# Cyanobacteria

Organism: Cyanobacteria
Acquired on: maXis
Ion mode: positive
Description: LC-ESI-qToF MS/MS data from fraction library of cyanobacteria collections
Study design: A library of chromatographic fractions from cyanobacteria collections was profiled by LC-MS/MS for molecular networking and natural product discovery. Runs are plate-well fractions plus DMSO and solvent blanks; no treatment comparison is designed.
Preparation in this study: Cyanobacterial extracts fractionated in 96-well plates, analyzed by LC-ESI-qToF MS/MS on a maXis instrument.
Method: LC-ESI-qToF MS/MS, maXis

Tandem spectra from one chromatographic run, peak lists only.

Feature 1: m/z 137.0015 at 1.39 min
97.935 (74)
97.972 (68)
97.993 (403)
98.993 (56)
103.022 (80)
104.927 (54)
106.978 (71)
106.999 (400)
107.999 (131)
116.005 (1000)
116.911 (73)
117.003 (68)
118.015 (66)
119.978 (81)
125.008 (120)
128.954 (54)
134.983 (68)

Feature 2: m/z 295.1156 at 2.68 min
101.001 (81)
131.083 (112)
133.109 (117)
156.096 (69)
160.130 (75)
179.116 (69)
184.032 (80)
187.030 (69)
188.049 (86)
197.063 (74)
206.071 (78)
219.099 (1000)
220.105 (165)
223.103 (89)
237.038 (83)
239.094 (78)
258.111 (75)
295.112 (127)

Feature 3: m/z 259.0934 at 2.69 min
151.067 (124)
152.064 (91)
173.099 (116)
174.042 (95)
177.047 (93)
179.956 (95)
180.982 (141)
181.122 (105)
182.052 (91)
185.083 (101)
195.048 (99)
199.024 (122)
200.929 (103)
212.965 (120)
216.061 (101)
219.098 (1000)
252.951 (95)
255.006 (97)

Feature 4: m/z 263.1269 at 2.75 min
109.102 (91)
119.084 (80)
182.007 (67)
183.066 (68)
205.120 (125)
207.087 (77)
219.097 (173)
220.101 (500)
221.110 (104)
222.055 (86)
228.102 (71)
233.085 (88)
238.118 (97)
241.037 (98)
242.114 (69)
261.105 (65)
261.143 (133)
263.124 (1000)

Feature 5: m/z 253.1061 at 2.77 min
107.054 (59)
125.062 (53)
145.104 (68)
163.012 (52)
172.111 (52)
173.044 (59)
177.068 (52)
177.089 (77)
179.068 (110)
184.085 (52)
192.055 (58)
193.083 (230)
194.085 (93)
197.121 (73)
211.090 (56)
237.083 (63)
251.123 (63)
253.104 (1000)

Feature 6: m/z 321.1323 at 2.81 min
99.049 (96)
109.100 (143)
122.058 (103)
162.973 (115)
165.089 (97)
179.068 (126)
187.111 (130)
202.129 (89)
220.100 (143)
241.161 (95)
259.134 (114)
261.109 (151)
261.146 (369)
301.178 (145)
317.079 (103)
319.114 (100)
319.149 (250)
321.129 (1000)

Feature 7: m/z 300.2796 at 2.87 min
110.107 (127)
133.101 (108)
149.098 (83)
193.027 (88)
197.113 (112)
205.056 (74)
209.163 (76)
211.104 (88)
215.064 (92)
219.096 (372)
220.101 (259)
221.106 (131)
221.131 (85)
239.127 (121)
261.100 (97)
282.133 (95)
289.102 (75)
300.276 (1000)

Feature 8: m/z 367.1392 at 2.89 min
109.101 (60)
125.058 (33)
197.115 (47)
219.139 (45)
231.138 (54)
278.151 (37)
289.143 (67)
305.139 (39)
305.176 (32)
307.115 (60)
329.172 (56)
337.126 (50)
349.124 (136)
350.129 (32)
351.171 (40)
365.121 (217)
365.193 (74)
367.136 (1000)

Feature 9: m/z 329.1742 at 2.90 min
123.078 (64)
135.045 (50)
165.092 (49)
171.065 (47)
174.143 (55)
199.153 (44)
211.145 (59)
213.124 (64)
252.122 (77)
253.104 (95)
271.057 (45)
271.170 (201)
273.102 (56)
289.140 (55)
309.122 (46)
313.187 (46)
327.143 (217)
329.172 (1000)

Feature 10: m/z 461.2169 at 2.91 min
109.101 (135)
135.078 (99)
149.095 (125)
171.120 (109)
175.112 (126)
177.004 (131)
177.091 (128)
211.152 (93)
231.066 (97)
263.123 (118)
269.150 (91)
307.099 (104)
316.146 (101)
383.221 (112)
443.121 (121)
459.199 (191)
459.239 (275)
461.213 (1000)

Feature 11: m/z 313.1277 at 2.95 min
101.001 (120)
109.100 (144)
125.098 (105)
136.081 (155)
142.068 (107)
147.077 (109)
157.101 (107)
189.126 (109)
191.118 (124)
196.078 (109)
197.136 (113)
209.082 (151)
222.147 (111)
233.161 (117)
237.108 (992)
238.112 (136)
296.090 (122)
313.125 (1000)

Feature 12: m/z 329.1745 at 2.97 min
175.073 (16)
211.078 (16)
213.073 (28)
214.076 (17)
223.094 (50)
249.112 (19)
253.103 (28)
271.166 (29)
287.122 (22)
327.143 (781)
329.173 (1000)

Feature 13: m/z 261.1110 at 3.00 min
97.054 (94)
140.149 (127)
159.079 (94)
163.015 (122)
163.078 (102)
169.108 (103)
170.067 (98)
175.117 (127)
183.135 (505)
184.144 (113)
190.047 (100)
197.133 (173)
201.091 (242)
219.100 (481)
244.145 (151)
245.116 (151)
259.134 (192)
261.110 (1000)

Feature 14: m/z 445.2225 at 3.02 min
137.063 (67)
149.039 (66)
149.097 (84)
159.074 (82)
162.068 (73)
163.053 (65)
191.105 (70)
227.105 (79)
275.119 (81)
327.161 (81)
329.180 (67)
340.172 (69)
369.199 (79)
406.148 (74)
443.200 (78)
443.216 (135)
443.229 (102)
445.218 (1000)

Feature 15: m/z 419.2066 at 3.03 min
107.087 (190)
109.101 (264)
110.105 (198)
149.093 (194)
170.109 (192)
189.087 (153)
194.082 (159)
271.163 (142)
283.134 (177)
309.181 (175)
329.171 (169)
345.126 (173)
359.185 (198)
401.189 (138)
417.147 (235)
417.185 (633)
417.217 (518)
419.201 (1000)

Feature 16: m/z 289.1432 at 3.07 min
105.076 (14)
109.064 (15)
135.076 (18)
137.066 (19)
147.114 (18)
149.057 (17)
159.081 (15)
165.056 (18)
172.126 (18)
189.069 (13)
229.120 (102)
229.158 (20)
230.122 (14)
231.136 (24)
247.185 (13)
271.173 (26)
287.122 (30)
289.141 (1000)

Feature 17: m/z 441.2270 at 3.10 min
105.070 (98)
147.120 (103)
159.115 (128)
163.118 (176)
189.093 (96)
213.069 (98)
250.075 (104)
288.110 (106)
289.135 (117)
316.160 (114)
327.171 (103)
373.946 (95)
381.204 (207)
381.255 (98)
387.225 (91)
439.201 (93)
439.271 (143)
441.222 (1000)

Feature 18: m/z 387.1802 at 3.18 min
109.102 (205)
157.100 (190)
171.114 (121)
174.140 (130)
177.094 (119)
191.103 (171)
202.091 (119)
203.108 (130)
249.149 (123)
265.114 (119)
282.115 (125)
299.123 (132)
327.195 (253)
329.174 (201)
365.090 (127)
369.154 (147)
385.198 (644)
387.175 (1000)

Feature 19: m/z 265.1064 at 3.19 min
109.100 (47)
123.115 (32)
133.098 (52)
137.097 (119)
155.109 (46)
181.076 (38)
187.098 (34)
190.064 (31)
195.986 (35)
197.063 (31)
197.117 (325)
198.121 (49)
219.098 (129)
245.172 (31)
255.111 (32)
263.125 (605)
263.162 (115)
265.104 (1000)

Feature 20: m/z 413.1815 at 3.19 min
149.056 (35)
167.049 (56)
183.118 (53)
185.091 (38)
203.105 (50)
207.110 (36)
213.073 (46)
223.094 (95)
239.122 (36)
246.166 (40)
309.130 (89)
327.156 (54)
355.182 (35)
363.187 (37)
369.159 (40)
388.335 (37)
397.221 (44)
413.178 (1000)

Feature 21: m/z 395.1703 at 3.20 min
109.099 (178)
159.077 (153)
195.093 (186)
197.116 (167)
225.114 (165)
249.248 (157)
259.170 (190)
265.102 (161)
300.128 (143)
317.143 (165)
349.126 (1000)
350.135 (143)
351.139 (159)
351.170 (147)
355.187 (388)
356.189 (200)
393.192 (145)
395.166 (755)

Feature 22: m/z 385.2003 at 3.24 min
125.094 (41)
137.094 (40)
147.120 (48)
168.056 (39)
175.043 (41)
211.122 (41)
223.118 (48)
237.080 (41)
276.885 (39)
305.093 (51)
305.136 (686)
306.141 (135)
309.130 (55)
325.175 (93)
329.097 (40)
347.175 (41)
383.185 (53)
385.198 (1000)

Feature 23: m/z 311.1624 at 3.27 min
121.068 (48)
140.118 (50)
143.090 (55)
147.125 (48)
159.182 (46)
161.095 (47)
162.050 (46)
192.091 (52)
217.127 (46)
227.126 (83)
231.130 (69)
235.116 (49)
238.114 (46)
238.947 (48)
249.108 (200)
250.107 (46)
309.129 (1000)
311.161 (416)

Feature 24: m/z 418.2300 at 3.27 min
145.064 (186)
173.095 (216)
177.092 (249)
179.111 (324)
181.122 (191)
229.120 (201)
289.142 (1000)
290.141 (365)
305.134 (223)
317.168 (310)
327.151 (213)
343.192 (179)
371.192 (232)
415.181 (334)
415.213 (281)
416.182 (208)
416.213 (174)
418.231 (794)

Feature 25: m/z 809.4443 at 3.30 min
127.121 (130)
151.038 (211)
181.119 (149)
197.117 (190)
207.107 (155)
385.197 (155)
405.155 (135)
413.174 (250)
414.187 (153)
415.186 (145)
416.183 (135)
417.220 (151)
423.221 (157)
457.229 (174)
792.390 (141)
805.397 (203)
807.433 (172)
809.441 (1000)

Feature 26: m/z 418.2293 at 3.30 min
109.101 (188)
135.045 (168)
145.097 (216)
163.114 (159)
201.100 (171)
203.064 (273)
227.069 (159)
247.030 (168)
287.129 (202)
288.091 (162)
289.139 (456)
338.180 (208)
340.995 (162)
357.207 (322)
377.123 (182)
415.184 (530)
416.191 (174)
418.229 (1000)

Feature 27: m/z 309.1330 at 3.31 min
107.087 (15)
113.099 (19)
123.094 (16)
127.076 (15)
156.094 (17)
169.088 (20)
187.090 (15)
191.103 (15)
213.126 (20)
215.144 (16)
219.064 (15)
231.106 (15)
231.134 (16)
248.131 (15)
249.108 (158)
307.105 (18)
307.143 (25)
309.131 (1000)

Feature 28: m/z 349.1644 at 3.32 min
109.100 (129)
137.058 (133)
152.114 (117)
159.080 (155)
179.105 (231)
183.100 (153)
225.145 (135)
260.099 (147)
261.112 (123)
267.159 (217)
270.202 (129)
283.173 (115)
287.164 (233)
288.165 (147)
289.142 (211)
301.174 (160)
347.181 (388)
349.161 (1000)

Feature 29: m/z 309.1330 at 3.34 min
47.066 (38)
109.101 (85)
123.078 (36)
143.074 (45)
147.117 (40)
177.049 (40)
181.127 (41)
208.090 (40)
215.144 (61)
231.135 (72)
247.139 (41)
249.110 (122)
263.176 (64)
267.113 (36)
281.097 (44)
289.193 (45)
307.187 (57)
309.131 (1000)

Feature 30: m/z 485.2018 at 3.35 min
139.074 (113)
158.104 (118)
161.094 (158)
171.032 (116)
172.090 (124)
189.126 (139)
191.109 (158)
218.058 (113)
248.155 (113)
250.113 (135)
256.111 (165)
270.078 (124)
295.121 (135)
338.167 (126)
397.011 (143)
424.211 (124)
483.239 (302)
485.199 (1000)
